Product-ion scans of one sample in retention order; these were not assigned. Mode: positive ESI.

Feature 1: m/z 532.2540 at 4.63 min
```text
146.059; 80
148.076; 70
164.071; 64
183.101; 139
184.084; 86
190.049; 249
196.110; 47
197.118; 184
198.123; 72
199.098; 380
223.133; 175
225.113; 473
226.116; 87
228.098; 60
241.108; 1000
241.143; 110
242.110; 189
254.115; 68
272.127; 872
273.131; 161
274.140; 82
290.138; 66
```

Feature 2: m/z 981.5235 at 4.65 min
```text
110.068; 99
136.082; 63
143.115; 232
171.112; 259
183.100; 60
183.159; 65
197.122; 93
200.143; 101
211.096; 1000
212.103; 160
268.166; 64
284.194; 134
358.207; 102
500.226; 325
501.231; 72
522.207; 134
523.217; 85
572.153; 81
910.217; 69
910.717; 80
978.434; 64
981.516; 172
```

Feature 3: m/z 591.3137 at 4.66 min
```text
183.102; 92
197.114; 89
210.093; 64
211.094; 494
213.122; 89
284.169; 53
299.137; 400
333.187; 55
334.194; 78
348.196; 55
355.254; 48
421.239; 108
464.212; 247
465.223; 126
466.233; 1000
467.236; 223
468.235; 52
533.124; 353
534.127; 197
542.631; 55
571.164; 54
591.310; 186
```

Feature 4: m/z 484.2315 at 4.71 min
```text
182.093; 15
183.102; 16
196.112; 113
197.117; 1000
198.121; 123
```

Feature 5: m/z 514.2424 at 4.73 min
```text
182.095; 35
183.102; 301
184.086; 73
185.090; 11
211.133; 12
224.106; 96
225.112; 1000
226.115; 143
227.119; 11
```

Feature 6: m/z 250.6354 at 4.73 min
```text
81.069; 11
98.055; 24
131.072; 11
146.058; 12
155.084; 16
159.082; 10
162.053; 11
163.063; 21
166.076; 11
177.084; 13
181.087; 30
182.094; 39
183.103; 34
195.102; 23
196.111; 219
197.117; 1000
198.121; 147
199.125; 14
210.125; 13
211.133; 87
212.141; 30
```

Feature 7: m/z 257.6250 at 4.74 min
```text
130.062; 23
146.057; 63
153.070; 24
156.089; 56
161.077; 23
162.054; 28
163.060; 49
166.075; 30
167.077; 21
169.088; 50
172.038; 30
181.087; 29
182.095; 70
183.102; 1000
184.105; 381
185.089; 31
185.113; 36
224.108; 40
225.113; 297
226.113; 26
241.048; 33
256.118; 28
```

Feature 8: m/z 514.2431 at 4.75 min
```text
179.092; 15
182.096; 49
183.102; 338
184.087; 66
197.118; 11
224.106; 137
225.113; 1000
226.116; 139
452.161; 19
```

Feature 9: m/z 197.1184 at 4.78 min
```text
92.062; 16
115.056; 22
129.069; 24
131.070; 17
139.053; 21
152.060; 25
153.067; 55
154.077; 199
155.083; 639
156.090; 83
165.071; 39
166.075; 117
167.082; 29
168.092; 68
169.091; 14
170.097; 13
180.084; 62
181.087; 255
182.094; 619
183.099; 98
195.103; 91
197.118; 1000
```

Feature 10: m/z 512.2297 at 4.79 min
```text
182.095; 53
183.102; 290
184.087; 77
197.119; 23
211.136; 17
224.108; 99
225.114; 1000
226.117; 117
255.122; 11
263.057; 10
290.157; 16
386.163; 13
```

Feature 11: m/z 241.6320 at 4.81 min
```text
98.057; 148
106.071; 76
118.063; 42
129.062; 38
134.057; 28
155.105; 27
162.060; 34
163.060; 55
165.074; 28
166.078; 48
171.066; 26
172.039; 52
181.088; 45
182.096; 71
183.106; 43
195.101; 34
196.110; 55
197.119; 1000
198.121; 94
211.135; 188
212.136; 57
214.121; 35
```

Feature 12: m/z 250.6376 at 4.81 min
```text
98.055; 309
99.060; 38
106.071; 190
116.050; 18
144.044; 26
146.060; 17
163.063; 31
166.076; 42
167.085; 29
172.041; 56
182.096; 30
183.104; 33
188.035; 14
195.103; 26
196.113; 147
197.119; 1000
198.123; 151
210.128; 41
211.135; 258
212.139; 57
213.115; 14
214.123; 46
```

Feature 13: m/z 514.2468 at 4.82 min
```text
182.097; 21
183.103; 203
184.088; 55
224.108; 91
225.114; 1000
226.117; 152
```

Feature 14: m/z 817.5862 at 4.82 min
```text
147.117; 16
159.117; 54
161.133; 30
173.133; 24
175.148; 15
181.124; 19
193.123; 21
207.138; 15
213.164; 17
255.209; 15
313.217; 27
319.244; 29
337.254; 116
338.258; 29
343.263; 26
355.265; 1000
356.268; 265
357.271; 30
373.276; 490
374.279; 113
389.272; 28
391.285; 18
```

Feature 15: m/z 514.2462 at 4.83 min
```text
182.096; 27
183.103; 245
184.087; 62
224.107; 97
225.114; 1000
226.117; 141
227.120; 11
```

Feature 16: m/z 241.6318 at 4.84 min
```text
98.056; 444
115.055; 72
123.046; 69
147.061; 72
156.079; 72
159.080; 70
164.087; 85
168.091; 142
172.039; 67
172.963; 77
182.096; 131
183.106; 95
195.102; 68
196.107; 129
197.118; 1000
198.121; 142
210.128; 104
211.135; 211
212.137; 124
214.088; 111
214.118; 72
217.113; 69
```

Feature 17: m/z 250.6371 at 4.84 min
```text
98.055; 259
106.073; 100
156.093; 20
158.061; 21
163.064; 44
166.077; 57
167.085; 37
170.073; 24
172.039; 51
181.090; 25
182.096; 49
183.102; 93
184.105; 44
195.103; 26
196.112; 205
197.119; 1000
198.122; 177
210.126; 37
211.135; 211
212.140; 66
213.114; 22
214.125; 48
```

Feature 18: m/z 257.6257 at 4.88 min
```text
130.069; 63
153.071; 56
156.093; 102
164.988; 66
167.072; 79
170.065; 52
172.039; 92
174.050; 64
181.087; 59
182.096; 211
183.078; 74
183.101; 1000
184.089; 197
185.059; 54
185.091; 125
197.115; 101
198.079; 58
198.127; 64
211.086; 50
224.109; 56
225.116; 215
226.121; 109
```

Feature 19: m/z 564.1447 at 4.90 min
```text
184.104; 6
197.119; 5
198.119; 5
225.116; 8
444.115; 6
446.117; 46
447.124; 10
491.120; 5
503.137; 31
504.138; 15
505.132; 535
506.134; 179
507.133; 28
562.147; 43
564.143; 1000
```

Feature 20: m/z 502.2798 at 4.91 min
```text
179.092; 16
196.111; 149
197.118; 1000
198.121; 144
210.128; 79
211.098; 39
211.133; 942
212.137; 158
213.141; 12
487.256; 41
488.260; 14
502.279; 619
```

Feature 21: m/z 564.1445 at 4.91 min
```text
183.101; 11
197.118; 9
225.113; 28
291.092; 16
446.116; 42
447.118; 17
503.136; 40
504.145; 10
505.131; 576
506.133; 180
507.135; 32
562.148; 51
564.144; 1000
```

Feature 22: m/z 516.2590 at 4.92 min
```text
179.094; 28
182.095; 34
183.102; 246
184.086; 76
184.102; 58
197.117; 23
211.133; 41
224.107; 94
225.113; 1000
226.115; 188
227.118; 17
```

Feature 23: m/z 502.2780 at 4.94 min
```text
183.102; 121
184.087; 67
196.112; 48
197.118; 306
198.123; 48
210.091; 68
210.127; 39
211.097; 1000
211.133; 261
212.101; 185
212.137; 63
213.104; 25
257.140; 13
487.257; 13
502.280; 142
```

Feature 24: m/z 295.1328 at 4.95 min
```text
88.019; 29
156.042; 25
164.070; 70
166.083; 27
170.095; 28
174.054; 87
181.089; 48
182.095; 106
183.102; 778
184.104; 83
197.118; 23
209.080; 27
214.067; 181
215.074; 1000
216.077; 83
217.071; 62
225.112; 55
227.074; 26
253.083; 29
271.099; 53
273.093; 24
274.148; 28
```

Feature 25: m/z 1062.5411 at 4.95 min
```text
129.103; 26
136.076; 34
159.088; 19
183.101; 82
197.121; 25
211.096; 98
225.110; 23
239.132; 49
263.061; 66
522.213; 39
562.151; 92
563.148; 22
564.144; 1000
565.149; 304
566.149; 62
582.154; 49
583.154; 21
812.378; 19
1058.506; 23
1059.527; 43
1060.521; 280
1062.536; 232
```

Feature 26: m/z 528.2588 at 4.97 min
```text
150.092; 23
166.085; 23
182.095; 61
183.102; 475
184.085; 79
184.104; 86
197.122; 25
211.133; 29
224.108; 23
225.114; 129
238.123; 109
239.128; 1000
239.178; 20
240.131; 148
241.111; 24
241.132; 20
262.125; 27
271.146; 28
272.129; 22
376.685; 24
479.217; 23
522.778; 20
```

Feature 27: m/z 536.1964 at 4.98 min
```text
144.101; 13
161.128; 15
180.079; 12
181.087; 30
182.092; 12
183.102; 57
184.105; 11
197.118; 102
198.122; 17
211.135; 14
225.114; 11
245.046; 15
262.053; 92
263.059; 1000
264.062; 164
265.058; 30
499.386; 29
500.390; 16
517.396; 37
518.405; 11
```

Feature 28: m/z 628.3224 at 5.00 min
```text
127.090; 18
173.092; 28
182.095; 61
183.103; 480
184.104; 73
197.123; 12
208.076; 125
209.081; 1000
210.085; 152
211.098; 15
211.136; 13
225.113; 20
259.169; 10
354.180; 12
355.187; 89
356.190; 33
628.324; 21
```

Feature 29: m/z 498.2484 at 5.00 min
```text
108.057; 12
196.111; 27
197.118; 179
198.120; 17
210.128; 88
211.100; 30
211.134; 1000
212.138; 130
304.171; 12
464.208; 11
465.214; 17
498.247; 21
```

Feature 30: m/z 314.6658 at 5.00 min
```text
81.074; 60
84.079; 78
119.083; 98
133.108; 73
146.023; 70
149.060; 171
150.076; 74
167.072; 86
177.163; 59
182.093; 102
183.102; 1000
183.142; 62
184.105; 154
197.117; 247
208.074; 87
209.082; 747
209.119; 84
211.130; 63
212.101; 62
239.138; 72
266.845; 61
311.151; 59
```

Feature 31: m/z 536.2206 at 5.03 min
```text
159.118; 23
169.089; 18
181.088; 20
182.094; 19
183.102; 156
184.084; 14
184.105; 28
209.083; 18
211.134; 49
225.111; 57
226.115; 22
244.039; 15
245.047; 17
249.150; 19
262.053; 67
263.059; 1000
264.060; 130
265.066; 28
452.221; 15
475.303; 16
534.252; 15
536.225; 273
```

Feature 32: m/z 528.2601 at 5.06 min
```text
182.097; 46
183.102; 316
184.084; 38
184.107; 27
197.120; 13
209.082; 22
210.128; 15
211.132; 20
225.115; 27
238.122; 104
239.093; 11
239.129; 1000
240.133; 101
241.106; 51
314.140; 14
397.682; 22
465.256; 13
500.201; 11
```

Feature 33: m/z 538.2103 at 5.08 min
```text
162.115; 14
179.094; 30
182.096; 96
183.102; 1000
183.139; 12
184.105; 117
235.130; 12
236.137; 11
251.126; 37
262.053; 54
263.059; 552
264.062; 98
265.058; 41
456.310; 19
```

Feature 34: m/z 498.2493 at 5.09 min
```text
108.080; 20
120.081; 33
155.106; 28
159.064; 26
166.090; 35
167.150; 19
183.100; 87
184.104; 40
196.114; 89
197.118; 908
198.122; 105
209.116; 19
210.127; 150
211.098; 39
211.133; 1000
212.136; 89
353.236; 28
461.218; 46
461.319; 19
479.233; 36
480.234; 21
482.291; 26
```

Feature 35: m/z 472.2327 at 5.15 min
```text
83.086; 30
146.059; 75
164.071; 131
171.103; 54
172.110; 11
181.087; 13
182.096; 29
183.102; 276
184.107; 44
195.103; 96
196.105; 52
197.115; 13
198.091; 100
199.097; 1000
200.101; 136
201.107; 12
207.121; 39
230.153; 14
256.130; 26
274.143; 268
275.149; 45
463.244; 11
```

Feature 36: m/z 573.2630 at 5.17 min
```text
183.102; 16
196.112; 110
197.118; 1000
198.121; 154
211.134; 43
```

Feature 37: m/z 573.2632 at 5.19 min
```text
110.068; 20
130.085; 23
156.080; 26
182.094; 27
183.102; 125
195.102; 24
196.109; 99
197.117; 1000
198.122; 121
210.128; 32
211.134; 298
212.137; 71
213.143; 22
225.112; 38
282.109; 27
301.127; 58
305.144; 24
355.264; 24
419.139; 20
445.200; 26
447.235; 27
465.245; 26
```

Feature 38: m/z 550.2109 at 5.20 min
```text
153.074; 17
158.113; 19
166.075; 24
168.092; 22
183.102; 32
194.095; 58
195.102; 503
196.110; 473
197.117; 90
211.132; 54
212.105; 21
213.119; 27
243.104; 47
273.137; 26
276.068; 94
277.074; 1000
278.077; 97
279.065; 31
355.259; 29
494.014; 18
517.307; 25
547.355; 39
```

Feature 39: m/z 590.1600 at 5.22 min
```text
197.118; 42
472.132; 34
473.138; 10
517.130; 9
529.152; 31
530.153; 13
531.147; 464
532.150; 153
533.152; 30
588.166; 57
590.160; 1000
```

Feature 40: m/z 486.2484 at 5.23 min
```text
177.077; 22
182.096; 21
183.102; 37
184.111; 11
196.112; 105
197.118; 1000
198.121; 116
199.125; 13
484.304; 16
486.254; 16
```

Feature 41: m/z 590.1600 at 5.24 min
```text
197.118; 28
472.134; 41
473.136; 10
517.129; 8
529.152; 31
530.154; 10
531.147; 561
532.150; 179
533.151; 31
588.164; 55
590.160; 1000
```

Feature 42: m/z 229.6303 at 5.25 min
```text
79.053; 31
91.062; 40
120.077; 68
131.079; 30
146.999; 40
147.064; 69
148.076; 29
151.008; 30
161.082; 35
165.069; 162
166.076; 479
167.079; 98
167.109; 30
179.090; 52
181.084; 56
182.097; 213
183.103; 1000
184.108; 267
198.072; 43
199.071; 302
200.074; 50
226.123; 30
```

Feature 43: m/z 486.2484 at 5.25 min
```text
105.069; 48
119.051; 17
132.092; 17
144.091; 16
147.119; 16
149.130; 19
150.970; 16
159.116; 19
162.020; 16
174.091; 19
177.078; 17
182.092; 35
183.100; 109
184.109; 24
196.109; 135
197.117; 1000
198.121; 148
218.998; 21
248.116; 19
277.016; 27
343.154; 18
425.127; 19
```

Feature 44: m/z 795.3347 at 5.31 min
```text
120.080; 182
136.074; 134
182.095; 138
183.102; 809
184.107; 146
197.115; 191
212.135; 136
214.109; 93
303.170; 106
337.102; 452
337.248; 101
338.105; 167
358.147; 117
409.164; 1000
410.172; 201
439.228; 86
443.273; 108
480.222; 91
505.361; 95
509.280; 91
590.163; 108
744.429; 86
```

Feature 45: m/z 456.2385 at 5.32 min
```text
166.075; 11
181.087; 11
182.096; 146
183.102; 1000
184.106; 163
```

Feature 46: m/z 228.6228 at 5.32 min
```text
129.034; 59
131.071; 26
141.068; 20
146.059; 42
147.043; 52
156.042; 32
162.055; 25
163.062; 44
165.069; 90
166.076; 393
167.078; 111
168.076; 47
174.054; 116
175.060; 24
180.082; 43
181.086; 70
182.095; 225
183.102; 1000
184.107; 183
185.110; 39
198.065; 25
199.073; 238
```

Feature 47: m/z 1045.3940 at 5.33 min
```text
120.080; 37
129.102; 65
138.057; 34
159.090; 53
183.103; 124
191.069; 33
197.116; 75
203.099; 46
204.086; 66
217.134; 34
226.084; 59
279.136; 80
300.174; 36
501.231; 33
549.277; 38
588.158; 60
589.168; 34
590.161; 1000
591.165; 385
592.166; 105
608.173; 45
609.174; 36
```

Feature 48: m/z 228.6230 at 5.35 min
```text
91.052; 93
100.992; 92
112.992; 64
130.071; 81
131.065; 53
155.068; 81
156.040; 52
157.053; 81
165.072; 93
166.075; 257
167.084; 141
168.077; 66
171.103; 57
181.085; 68
182.096; 164
182.869; 54
183.102; 1000
184.108; 61
199.073; 126
200.076; 59
201.059; 63
```

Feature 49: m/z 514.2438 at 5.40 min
```text
182.096; 49
183.102; 277
184.086; 77
185.091; 10
197.120; 13
224.106; 91
225.113; 1000
226.116; 126
257.137; 30
285.129; 12
```

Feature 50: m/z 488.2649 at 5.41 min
```text
146.060; 72
147.062; 11
148.074; 15
159.065; 12
164.071; 27
169.086; 13
170.094; 20
185.118; 33
197.083; 12
197.117; 18
198.089; 104
199.093; 19
212.106; 71
213.113; 1000
214.116; 173
215.119; 17
256.133; 27
274.143; 92
275.147; 24
486.250; 20
```

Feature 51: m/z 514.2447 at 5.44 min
```text
160.081; 23
183.075; 34
183.102; 229
184.103; 88
196.113; 33
197.118; 206
199.097; 163
200.089; 27
210.127; 111
211.134; 850
212.137; 104
223.094; 23
224.105; 62
225.112; 1000
226.117; 168
229.093; 52
230.096; 24
239.122; 25
240.100; 23
241.106; 147
242.113; 35
311.172; 23
```

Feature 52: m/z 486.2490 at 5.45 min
```text
111.078; 14
146.059; 103
159.069; 25
162.111; 14
164.070; 23
177.073; 14
183.101; 35
184.108; 13
185.117; 48
197.082; 23
197.117; 251
198.089; 67
198.120; 49
199.098; 103
211.132; 18
212.105; 94
213.113; 1000
214.117; 166
241.109; 54
256.136; 18
274.144; 104
275.144; 21
```

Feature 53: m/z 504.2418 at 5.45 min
```text
137.057; 21
169.086; 20
169.101; 20
177.070; 19
182.095; 156
183.102; 1000
184.105; 118
196.107; 19
197.119; 74
199.123; 21
202.109; 18
211.131; 56
217.063; 26
219.170; 18
225.080; 25
230.152; 31
243.214; 18
249.133; 19
305.132; 19
368.183; 22
501.320; 19
502.333; 22
```

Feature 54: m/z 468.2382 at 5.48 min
```text
109.064; 13
182.095; 23
183.102; 58
196.112; 103
197.118; 1000
198.121; 126
468.237; 17
```

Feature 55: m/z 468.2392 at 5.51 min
```text
109.066; 17
155.086; 10
182.095; 41
183.102; 90
184.107; 19
196.111; 104
197.118; 1000
198.121; 138
431.245; 10
450.254; 10
468.236; 24
```

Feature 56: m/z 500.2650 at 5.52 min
```text
177.079; 24
183.103; 34
196.112; 87
197.118; 550
198.124; 146
209.117; 25
210.127; 97
211.134; 1000
212.138; 355
213.149; 55
227.089; 16
244.133; 19
356.192; 18
359.173; 23
373.192; 18
374.198; 184
375.197; 37
386.164; 31
387.169; 60
388.172; 27
402.188; 49
500.266; 618
```

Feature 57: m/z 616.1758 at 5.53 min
```text
196.110; 6
197.117; 9
498.151; 27
499.148; 5
543.149; 8
555.168; 27
556.168; 11
557.163; 392
558.167; 154
559.171; 27
614.181; 51
616.176; 1000
```

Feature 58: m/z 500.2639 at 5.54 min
```text
149.095; 38
183.103; 55
196.112; 78
197.118; 702
198.121; 160
199.099; 50
199.132; 29
209.122; 27
210.128; 123
211.096; 32
211.134; 1000
212.108; 33
212.139; 213
227.092; 284
228.096; 47
359.175; 46
374.198; 101
375.199; 79
387.169; 70
402.189; 50
484.272; 28
500.263; 344
```

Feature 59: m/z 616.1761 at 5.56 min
```text
498.150; 32
499.153; 8
543.146; 13
555.168; 29
556.169; 13
557.163; 459
558.165; 160
559.169; 29
614.180; 61
616.175; 1000
```

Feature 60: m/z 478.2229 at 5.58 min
```text
131.087; 68
133.103; 100
140.067; 90
149.093; 139
165.054; 79
183.103; 182
184.106; 101
196.113; 109
197.118; 1000
203.176; 74
209.121; 90
210.091; 236
210.128; 123
211.096; 435
211.134; 362
212.140; 112
256.075; 66
321.265; 76
444.310; 83
475.270; 71
476.247; 108
478.222; 130
```

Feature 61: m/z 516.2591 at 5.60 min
```text
179.091; 23
198.091; 58
199.097; 487
200.100; 78
211.133; 12
240.102; 80
241.108; 1000
242.111; 165
243.112; 14
```

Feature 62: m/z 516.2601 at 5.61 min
```text
179.093; 28
197.118; 53
198.091; 56
198.127; 12
199.097; 632
200.099; 68
211.133; 30
240.101; 116
241.108; 1000
242.111; 165
243.115; 15
456.156; 28
```

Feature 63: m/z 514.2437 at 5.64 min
```text
159.066; 13
197.118; 22
198.091; 75
199.097; 602
200.099; 76
240.101; 89
241.108; 1000
242.111; 133
243.114; 12
```

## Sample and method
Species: Mus musculus
Acquired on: impact
Study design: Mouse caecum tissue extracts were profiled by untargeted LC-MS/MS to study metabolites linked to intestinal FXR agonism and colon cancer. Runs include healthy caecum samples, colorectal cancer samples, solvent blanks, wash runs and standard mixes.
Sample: extract: methanol-water (1:1); method: C18 RP-UHPLC, Bruker Maxis Impact, positive ESI; health: healthy; material: caecum tissue
Dataset: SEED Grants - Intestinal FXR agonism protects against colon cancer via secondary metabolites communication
